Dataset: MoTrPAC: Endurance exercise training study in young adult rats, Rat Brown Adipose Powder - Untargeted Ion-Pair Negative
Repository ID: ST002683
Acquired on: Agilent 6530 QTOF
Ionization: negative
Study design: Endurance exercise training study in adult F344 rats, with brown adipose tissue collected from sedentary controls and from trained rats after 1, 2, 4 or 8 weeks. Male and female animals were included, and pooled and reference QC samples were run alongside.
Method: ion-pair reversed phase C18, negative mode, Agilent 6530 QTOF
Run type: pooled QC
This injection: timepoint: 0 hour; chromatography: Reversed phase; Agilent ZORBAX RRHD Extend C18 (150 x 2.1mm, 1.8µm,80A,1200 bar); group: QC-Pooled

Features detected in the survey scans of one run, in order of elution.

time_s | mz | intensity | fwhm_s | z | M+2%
11 | 368.920 | 3.3e3 | 30 | - | -
13 | 362.292 | 2.4e3 | 9 | - | -
18 | 119.036 | 3.9e3 | 7 | - | -
23 | 574.953 | 4.0e3 | 36 | - | -
23 | 576.938 | 3.6e3 | 50 | 1 | -
25 | 562.985 | 2.5e3 | 25 | - | -
25 | 438.966 | 2.2e3 | 23 | - | -
32 | 680.959 | 2.5e3 | 36 | - | -
33 | 492.947 | 3.2e3 | 30 | - | -
33 | 528.904 | 2.6e3 | 33 | - | -
36 | 410.939 | 2.7e3 | 30 | - | -
37 | 558.956 | 3.0e3 | 24 | - | -
38 | 612.902 | 2.2e3 | 35 | 1 | -
39 | 616.925 | 3.4e3 | 22 | - | -
40 | 1062.018 | 1.1e4 | 3 | - | -
40 | 1155.978 | 8.0e3 | 3 | - | -
40 | 1051.946 | 6.3e3 | 3 | - | -
40 | 1157.973 | 3.7e3 | 3 | - | -
40 | 1079.941 | 3.7e3 | 3 | - | -
40 | 119.036 | 3.6e3 | 6 | - | -
41 | 698.936 | 2.3e3 | 38 | - | -
42 | 99.927 | 2.3e3 | 10 | - | -
43 | 412.933 | 2.2e3 | 34 | - | -
44 | 452.922 | 2.7e3 | 10 | - | -
44 | 662.987 | 2.4e3 | 25 | - | -
50 | 658.939 | 2.3e3 | 10 | - | -
51 | 658.932 | 2.4e3 | 15 | - | -
52 | 382.984 | 2.2e3 | 44 | - | -
54 | 452.915 | 2.8e3 | 12 | - | -
54 | 370.915 | 2.1e3 | 21 | - | -
55 | 116.929 | 1.1e4 | 20 | - | -
60 | 651.037 | 9.8e3 | 8 | - | -
62 | 1130.953 | 4.0e3 | 7 | - | -
63 | 569.034 | 9.8e3 | 8 | - | -
63 | 650.042 | 7.0e3 | 7 | - | -
63 | 628.045 | 4.2e3 | 6 | - | -
64 | 299.017 | 1.0e4 | 4 | - | -
64 | 772.950 | 8.2e3 | 4 | - | -
64 | 952.940 | 7.7e3 | 4 | - | -
64 | 496.979 | 7.3e3 | 4 | - | -
64 | 856.955 | 7.0e3 | 4 | - | -
64 | 839.984 | 6.7e3 | 4 | - | -
64 | 726.027 | 6.1e3 | 6 | - | -
65 | 396.998 | 1.1e4 | 4 | - | -
65 | 224.034 | 5.0e3 | 4 | - | -
65 | 1142.954 | 4.7e3 | 4 | - | -
65 | 592.962 | 4.7e3 | 4 | - | -
65 | 1148.937 | 4.7e3 | 10 | - | -
65 | 1125.978 | 4.4e3 | 4 | - | -
65 | 1050.931 | 4.3e3 | 4 | - | -
66 | 699.966 | 1.1e4 | 4 | - | -
66 | 978.935 | 9.6e3 | 4 | - | -
66 | 909.906 | 9.3e3 | 4 | - | -
66 | 1089.893 | 9.3e3 | 5 | - | -
66 | 700.965 | 9.1e3 | 7 | - | -
66 | 715.940 | 8.6e3 | 4 | - | -
66 | 1104.866 | 8.4e3 | 4 | - | -
66 | 994.909 | 7.9e3 | 4 | - | -
66 | 1157.928 | 7.1e3 | 4 | - | -
66 | 1196.941 | 6.3e3 | 8 | - | -
66 | 1171.946 | 6.0e3 | 7 | - | -
66 | 602.983 | 5.9e3 | 7 | - | -
66 | 1180.960 | 5.7e3 | 4 | 1 | -
66 | 1098.961 | 5.6e3 | 7 | - | -
66 | 685.070 | 5.2e3 | 4 | - | -
66 | 241.005 | 5.1e3 | 4 | - | -
66 | 848.006 | 5.0e3 | 4 | - | -
66 | 634.932 | 4.9e3 | 4 | - | -
66 | 1174.903 | 4.9e3 | 4 | - | -
66 | 1048.959 | 4.9e3 | 7 | - | -
66 | 1146.936 | 4.8e3 | 6 | - | -
66 | 1163.957 | 4.7e3 | 7 | - | -
66 | 1190.997 | 4.7e3 | 4 | - | -
66 | 520.978 | 4.4e3 | 5 | - | -
66 | 451.947 | 4.0e3 | 4 | - | -
66 | 913.029 | 3.6e3 | 4 | - | -
66 | 1093.009 | 3.4e3 | 4 | - | -
67 | 1097.950 | 4.9e3 | 5 | - | -
67 | 1007.944 | 4.6e3 | 7 | - | -
70 | 154.063 | 1.1e4 | 5 | - | -
73 | 239.077 | 8.2e3 | 4 | - | -
73 | 74.025 | 6.1e3 | 3 | - | -
74 | 325.126 | 8.9e3 | 9 | - | -
74 | 271.004 | 7.6e3 | 4 | - | -
74 | 286.979 | 4.5e3 | 3 | - | -
74 | 375.154 | 4.3e3 | 4 | - | -
74 | 127.052 | 3.9e3 | 3 | - | -
74 | 471.150 | 3.4e3 | 3 | - | -
74 | 419.181 | 2.2e3 | 4 | - | -
75 | 787.170 | 1.1e4 | 3 | - | -
75 | 875.213 | 6.5e3 | 3 | - | -
75 | 971.207 | 6.4e3 | 4 | - | -
75 | 1000.228 | 5.6e3 | 4 | - | -
75 | 919.257 | 5.4e3 | 5 | - | -
75 | 537.007 | 2.5e3 | 4 | - | -
76 | 741.144 | 1.1e4 | 3 | - | -
76 | 714.107 | 1.0e4 | 4 | - | -
76 | 616.129 | 1.0e4 | 5 | - | -
76 | 1186.634 | 6.4e3 | 4 | 1 | -
76 | 841.119 | 4.9e3 | 4 | - | -
76 | 339.063 | 4.4e3 | 7 | - | -
76 | 1125.629 | 4.4e3 | 4 | - | -
76 | 304.071 | 4.1e3 | 8 | - | -
76 | 503.047 | 3.5e3 | 3 | - | -
76 | 771.063 | 3.0e3 | 4 | - | -
76 | 521.034 | 2.8e3 | 5 | - | -
76 | 716.103 | 2.5e3 | 4 | - | -
76 | 591.091 | 2.4e3 | 4 | - | -
77 | 299.103 | 4.7e3 | 5 | - | -
77 | 81.954 | 2.8e3 | 7 | - | -
77 | 394.104 | 2.6e3 | 7 | - | -
77 | 278.982 | 2.4e3 | 5 | - | -
78 | 468.139 | 2.6e3 | 5 | - | -
78 | 111.948 | 2.5e3 | 7 | - | -
79 | 768.260 | 1.0e4 | 4 | - | -
79 | 643.248 | 9.7e3 | 4 | - | -
79 | 642.231 | 9.4e3 | 3 | - | -
79 | 466.124 | 8.9e3 | 7 | 1 | -
79 | 533.144 | 2.7e3 | 4 | - | -
80 | 255.078 | 1.1e4 | 4 | - | -
80 | 261.132 | 1.1e4 | 4 | - | -
80 | 366.110 | 1.0e4 | 3 | - | -
80 | 310.126 | 9.1e3 | 6 | 1 | -
80 | 118.052 | 6.2e3 | 7 | - | -
80 | 708.222 | 5.6e3 | 4 | - | -
80 | 174.089 | 5.3e3 | 5 | - | -
80 | 714.278 | 4.7e3 | 3 | - | -
80 | 291.044 | 4.6e3 | 4 | - | -
80 | 839.290 | 4.4e3 | 3 | - | -
80 | 976.414 | 4.3e3 | 3 | - | -
80 | 166.030 | 4.3e3 | 5 | - | -
80 | 426.131 | 4.3e3 | 4 | - | -
80 | 131.082 | 3.0e3 | 6 | - | -
80 | 298.115 | 2.7e3 | 6 | - | -
80 | 334.082 | 2.7e3 | 5 | - | -
80 | 457.137 | 2.6e3 | 4 | - | -
81 | 333.179 | 9.7e3 | 4 | - | -
81 | 1045.011 | 9.0e3 | 5 | - | -
81 | 327.125 | 8.7e3 | 4 | - | -
81 | 396.122 | 6.0e3 | 4 | - | -
81 | 277.059 | 5.3e3 | 6 | - | -
81 | 472.180 | 4.1e3 | 4 | - | -
81 | 189.089 | 3.4e3 | 5 | - | -
81 | 345.099 | 3.2e3 | 5 | - | -
81 | 796.284 | 3.0e3 | 5 | - | -
81 | 408.133 | 2.9e3 | 4 | - | -
81 | 430.149 | 2.8e3 | 4 | - | -
81 | 539.197 | 2.5e3 | 4 | - | -
82 | 283.114 | 7.3e3 | 5 | - | -
82 | 98.008 | 7.0e3 | 4 | - | -
82 | 410.148 | 4.4e3 | 4 | - | -
82 | 351.111 | 4.4e3 | 4 | - | -
82 | 114.057 | 4.4e3 | 5 | - | -
83 | 313.129 | 7.6e3 | 4 | - | -
83 | 59.015 | 6.6e3 | 16 | - | -
83 | 271.106 | 4.9e3 | 6 | - | -
83 | 139.986 | 3.5e3 | 6 | - | -
83 | 303.132 | 3.3e3 | 5 | - | -
83 | 411.097 | 2.9e3 | 4 | - | -
83 | 169.008 | 2.6e3 | 4 | - | -
84 | 307.074 | 4.0e3 | 5 | - | -
84 | 735.232 | 3.1e3 | 5 | - | -
84 | 416.143 | 2.8e3 | 5 | - | -
84 | 683.235 | 2.7e3 | 4 | - | -
84 | 637.212 | 2.7e3 | 6 | - | -
84 | 269.124 | 2.6e3 | 7 | - | -
84 | 293.063 | 2.6e3 | 10 | - | -
84 | 368.160 | 2.4e3 | 7 | - | -
85 | 281.032 | 1.1e4 | 5 | - | -
85 | 168.044 | 6.2e3 | 16 | - | -
85 | 243.062 | 4.4e3 | 6 | - | -
85 | 647.163 | 3.8e3 | 14 | - | -
85 | 243.080 | 3.3e3 | 6 | - | -
85 | 448.093 | 3.2e3 | 4 | - | -
85 | 715.165 | 2.3e3 | 4 | - | -
85 | 425.145 | 2.3e3 | 6 | - | -
85 | 103.041 | 2.2e3 | 7 | - | -
86 | 464.098 | 1.1e4 | 4 | - | -
86 | 299.138 | 9.7e3 | 7 | - | -
86 | 605.117 | 7.0e3 | 4 | - | -
86 | 314.028 | 5.2e3 | 14 | - | -
86 | 359.158 | 4.8e3 | 3 | - | -
86 | 406.150 | 4.7e3 | 5 | - | -
86 | 383.100 | 4.3e3 | 4 | - | -
86 | 349.092 | 4.3e3 | 7 | - | -
86 | 143.000 | 3.9e3 | 12 | - | -
86 | 412.120 | 3.8e3 | 7 | - | -
86 | 810.163 | 3.4e3 | 12 | - | -
86 | 788.183 | 3.3e3 | 5 | - | -
86 | 287.009 | 2.9e3 | 20 | - | -
86 | 211.001 | 2.7e3 | 6 | - | -
86 | 214.182 | 2.7e3 | 9 | - | -
86 | 346.058 | 2.6e3 | 16 | - | -
86 | 430.091 | 2.6e3 | 7 | - | -
86 | 909.134 | 2.3e3 | 4 | - | -
87 | 279.073 | 9.0e3 | 10 | 1 | -
87 | 173.010 | 6.2e3 | 12 | - | -
87 | 121.089 | 5.7e3 | 6 | - | -
87 | 112.988 | 4.4e3 | 6 | - | -
87 | 99.010 | 4.0e3 | 8 | - | -
87 | 418.135 | 3.5e3 | 5 | - | -
87 | 611.144 | 3.4e3 | 9 | - | -
87 | 343.162 | 3.3e3 | 4 | - | -
87 | 129.020 | 2.8e3 | 10 | - | -
87 | 452.072 | 2.7e3 | 6 | - | -
87 | 388.177 | 2.6e3 | 6 | - | -
87 | 436.058 | 2.6e3 | 10 | - | -
87 | 111.009 | 2.3e3 | 6 | - | -
87 | 643.068 | 2.3e3 | 16 | - | -
87 | 931.117 | 2.2e3 | 14 | - | -
88 | 274.061 | 6.1e3 | 10 | 1 | -
88 | 331.119 | 4.6e3 | 7 | - | -
88 | 296.135 | 4.4e3 | 10 | - | -
88 | 361.078 | 3.2e3 | 8 | - | -
88 | 442.075 | 2.6e3 | 10 | - | -
88 | 260.150 | 2.4e3 | 8 | - | -
89 | 198.075 | 6.1e3 | 10 | - | -
89 | 413.125 | 3.6e3 | 7 | - | -
89 | 292.033 | 3.5e3 | 11 | - | -
89 | 356.065 | 3.4e3 | 8 | - | -
89 | 431.095 | 2.9e3 | 8 | - | -
89 | 232.013 | 2.4e3 | 9 | - | -
90 | 239.115 | 3.3e3 | 18 | - | -
90 | 456.042 | 2.6e3 | 9 | - | -
90 | 458.046 | 2.3e3 | 11 | - | -
90 | 462.138 | 2.2e3 | 9 | - | -
94 | 669.144 | 2.5e3 | 13 | - | -
94 | 790.098 | 2.3e3 | 16 | - | -
94 | 806.069 | 2.2e3 | 14 | - | -
95 | 222.015 | 4.5e3 | 13 | - | -
95 | 627.098 | 4.4e3 | 16 | - | -
95 | 486.079 | 3.6e3 | 14 | - | -
95 | 318.986 | 2.9e3 | 18 | - | -
95 | 947.088 | 2.3e3 | 14 | - | -
96 | 320.076 | 3.3e3 | 15 | - | -
96 | 649.081 | 2.5e3 | 14 | - | -
96 | 784.085 | 2.1e3 | 14 | - | -
97 | 466.012 | 4.4e3 | 13 | - | -
97 | 379.000 | 3.9e3 | 11 | - | -
97 | 460.002 | 3.6e3 | 8 | - | -
97 | 768.117 | 3.1e3 | 10 | - | -
97 | 255.953 | 2.7e3 | 10 | - | -
98 | 444.032 | 8.2e3 | 8 | - | -
98 | 239.938 | 4.1e3 | 7 | - | -
98 | 466.015 | 3.4e3 | 10 | - | -
98 | 623.002 | 3.3e3 | 8 | - | -
98 | 607.033 | 2.9e3 | 9 | - | -
98 | 481.987 | 2.8e3 | 5 | - | -
98 | 601.018 | 2.6e3 | 6 | - | -
98 | 748.052 | 2.4e3 | 5 | - | -
98 | 585.050 | 2.4e3 | 8 | - | -
99 | 383.097 | 4.5e3 | 6 | - | -
99 | 726.069 | 2.7e3 | 5 | - | -
99 | 385.015 | 2.2e3 | 10 | - | -
100 | 400.983 | 4.3e3 | 12 | - | -
100 | 337.956 | 3.0e3 | 9 | - | -
100 | 422.965 | 2.7e3 | 8 | - | -
100 | 333.121 | 2.5e3 | 9 | - | -
100 | 367.101 | 2.2e3 | 11 | - | -
100 | 477.971 | 2.2e3 | 24 | - | -
101 | 319.983 | 6.9e3 | 10 | - | -
101 | 298.002 | 2.9e3 | 13 | - | -
102 | 193.023 | 2.9e3 | 7 | - | -
103 | 401.987 | 3.6e3 | 16 | - | -
103 | 211.001 | 2.6e3 | 12 | - | -
103 | 308.966 | 2.2e3 | 11 | - | -
104 | 245.030 | 2.8e3 | 7 | - | -
105 | 282.053 | 4.6e3 | 5 | - | -
105 | 326.001 | 3.6e3 | 20 | - | -
106 | 311.046 | 3.7e3 | 9 | - | -
107 | 328.107 | 5.2e3 | 8 | - | -
107 | 415.033 | 3.0e3 | 8 | - | -
107 | 523.979 | 2.8e3 | 11 | - | -
107 | 553.049 | 2.6e3 | 7 | - | -
108 | 395.062 | 9.3e3 | 6 | 1 | -
108 | 488.012 | 6.5e3 | 9 | - | -
108 | 495.038 | 5.2e3 | 7 | 1 | 53
108 | 559.068 | 4.8e3 | 7 | 1 | -
108 | 312.050 | 4.6e3 | 11 | - | -
108 | 481.994 | 4.5e3 | 12 | - | -
108 | 295.040 | 4.1e3 | 6 | - | -
108 | 570.015 | 4.1e3 | 10 | 1 | 47
108 | 413.035 | 3.8e3 | 6 | - | -
108 | 484.092 | 3.7e3 | 5 | - | -
108 | 401.080 | 3.4e3 | 7 | - | -
108 | 577.042 | 3.3e3 | 8 | - | -
108 | 646.001 | 3.2e3 | 11 | - | -
108 | 286.105 | 2.9e3 | 10 | - | -
108 | 579.038 | 2.6e3 | 7 | - | -
108 | 483.082 | 2.6e3 | 7 | - | -
108 | 469.034 | 2.5e3 | 11 | - | -
108 | 491.019 | 2.4e3 | 6 | - | -
109 | 477.066 | 8.5e3 | 8 | 1 | -
109 | 470.039 | 7.7e3 | 10 | 1 | -
109 | 324.006 | 6.1e3 | 7 | - | -
109 | 406.010 | 5.9e3 | 9 | 1 | 50
109 | 563.997 | 4.3e3 | 11 | - | -
109 | 233.022 | 4.0e3 | 7 | - | -
109 | 566.095 | 2.9e3 | 6 | - | -
109 | 263.986 | 2.8e3 | 10 | - | -
109 | 565.995 | 2.5e3 | 18 | - | -
109 | 287.963 | 2.4e3 | 8 | - | -
109 | 653.024 | 2.3e3 | 8 | - | -
109 | 659.047 | 2.3e3 | 8 | - | -
110 | 394.054 | 4.4e3 | 9 | - | -
110 | 552.043 | 4.1e3 | 10 | - | -
110 | 464.021 | 3.7e3 | 13 | - | -
110 | 206.010 | 3.6e3 | 13 | - | -
110 | 490.009 | 3.5e3 | 10 | - | -
110 | 476.057 | 3.2e3 | 9 | - | -
110 | 573.020 | 3.0e3 | 7 | - | -
110 | 588.007 | 2.4e3 | 11 | - | -
110 | 663.980 | 2.3e3 | 16 | - | -
111 | 546.025 | 3.1e3 | 15 | - | -
111 | 483.989 | 2.9e3 | 26 | - | -
111 | 628.027 | 2.5e3 | 11 | - | -
111 | 506.007 | 2.3e3 | 13 | - | -
111 | 605.981 | 2.2e3 | 12 | - | -
113 | 61.989 | 3.0e3 | 25 | - | -
114 | 374.993 | 8.9e3 | 21 | - | -
114 | 236.972 | 5.9e3 | 34 | - | -
114 | 146.966 | 3.4e3 | 26 | - | -
114 | 340.994 | 3.2e3 | 20 | - | -
114 | 478.989 | 2.6e3 | 9 | - | -
114 | 559.972 | 2.5e3 | 20 | - | -
115 | 532.927 | 3.3e3 | 13 | - | -
115 | 505.000 | 3.2e3 | 20 | - | -
115 | 598.959 | 3.2e3 | 17 | - | -
115 | 550.891 | 2.4e3 | 17 | - | -
115 | 469.030 | 2.2e3 | 14 | - | -
116 | 514.958 | 2.2e3 | 17 | - | -
117 | 305.024 | 3.5e3 | 22 | - | -
117 | 374.927 | 2.8e3 | 19 | - | -
117 | 644.989 | 2.4e3 | 16 | - | -
117 | 318.976 | 2.3e3 | 24 | - | -
117 | 658.945 | 2.3e3 | 12 | - | -
118 | 640.969 | 2.8e3 | 19 | - | -
118 | 714.963 | 2.7e3 | 10 | - | -
119 | 480.985 | 8.4e3 | 21 | - | -
119 | 656.953 | 3.5e3 | 11 | - | -
119 | 422.999 | 3.4e3 | 18 | - | -
119 | 382.012 | 2.4e3 | 14 | - | -
119 | 616.923 | 2.2e3 | 9 | - | -
120 | 474.969 | 8.9e3 | 20 | - | -
120 | 316.979 | 6.0e3 | 33 | - | -
120 | 558.968 | 4.4e3 | 19 | - | -
120 | 143.992 | 4.0e3 | 24 | - | -
120 | 394.962 | 3.5e3 | 18 | - | -
120 | 720.976 | 3.4e3 | 19 | - | -
121 | 638.974 | 7.3e3 | 17 | - | -
121 | 476.965 | 4.6e3 | 18 | - | -
121 | 592.939 | 4.0e3 | 15 | - | -
121 | 315.003 | 3.7e3 | 9 | - | -
121 | 217.854 | 2.8e3 | 17 | - | -
121 | 674.944 | 2.5e3 | 8 | - | -
121 | 494.941 | 2.3e3 | 30 | - | -
121 | 464.013 | 2.2e3 | 7 | - | -
121 | 232.869 | 2.2e3 | 22 | - | -
121 | 662.988 | 2.2e3 | 12 | - | -
121 | 698.939 | 2.2e3 | 16 | - | -
122 | 456.997 | 7.4e3 | 18 | 1 | -
122 | 250.972 | 5.2e3 | 9 | - | -
122 | 414.977 | 4.0e3 | 12 | - | -
122 | 434.951 | 3.9e3 | 16 | - | -
122 | 510.936 | 3.9e3 | 16 | - | -
122 | 387.028 | 3.3e3 | 27 | - | -
122 | 554.991 | 2.6e3 | 4 | - | -
122 | 587.004 | 2.4e3 | 11 | - | -
122 | 293.050 | 2.4e3 | 5 | - | -
122 | 696.928 | 2.3e3 | 16 | - | -
122 | 703.003 | 2.3e3 | 15 | - | -
122 | 450.922 | 2.2e3 | 20 | - | -
122 | 410.945 | 2.2e3 | 16 | - | -
123 | 398.982 | 8.6e3 | 21 | 1 | -
123 | 375.021 | 7.4e3 | 10 | - | -
123 | 397.005 | 7.4e3 | 10 | - | -
123 | 392.966 | 6.4e3 | 20 | - | -
123 | 416.977 | 5.1e3 | 14 | - | -
123 | 574.955 | 4.7e3 | 16 | - | -
123 | 332.976 | 4.7e3 | 10 | - | -
123 | 479.002 | 4.2e3 | 8 | - | -
123 | 490.964 | 4.1e3 | 10 | 1 | 106
123 | 496.975 | 3.9e3 | 10 | - | -
123 | 321.020 | 3.8e3 | 11 | - | -
123 | 334.975 | 3.2e3 | 12 | - | -
123 | 293.020 | 3.2e3 | 11 | - | -
123 | 560.994 | 2.9e3 | 10 | - | -
123 | 627.018 | 2.7e3 | 16 | - | -
123 | 534.925 | 2.7e3 | 18 | 1 | -
123 | 296.901 | 2.4e3 | 18 | - | -
123 | 233.000 | 2.3e3 | 10 | - | -
123 | 732.929 | 2.1e3 | 12 | 1 | 81
124 | 135.032 | 1.0e4 | 12 | - | -
124 | 556.971 | 9.3e3 | 17 | - | -
124 | 539.000 | 7.7e3 | 18 | - | -
124 | 498.982 | 5.1e3 | 15 | - | -
124 | 621.002 | 4.8e3 | 17 | - | -
124 | 562.988 | 4.1e3 | 17 | - | -
124 | 576.943 | 3.6e3 | 21 | - | -
124 | 572.964 | 3.5e3 | 11 | - | -
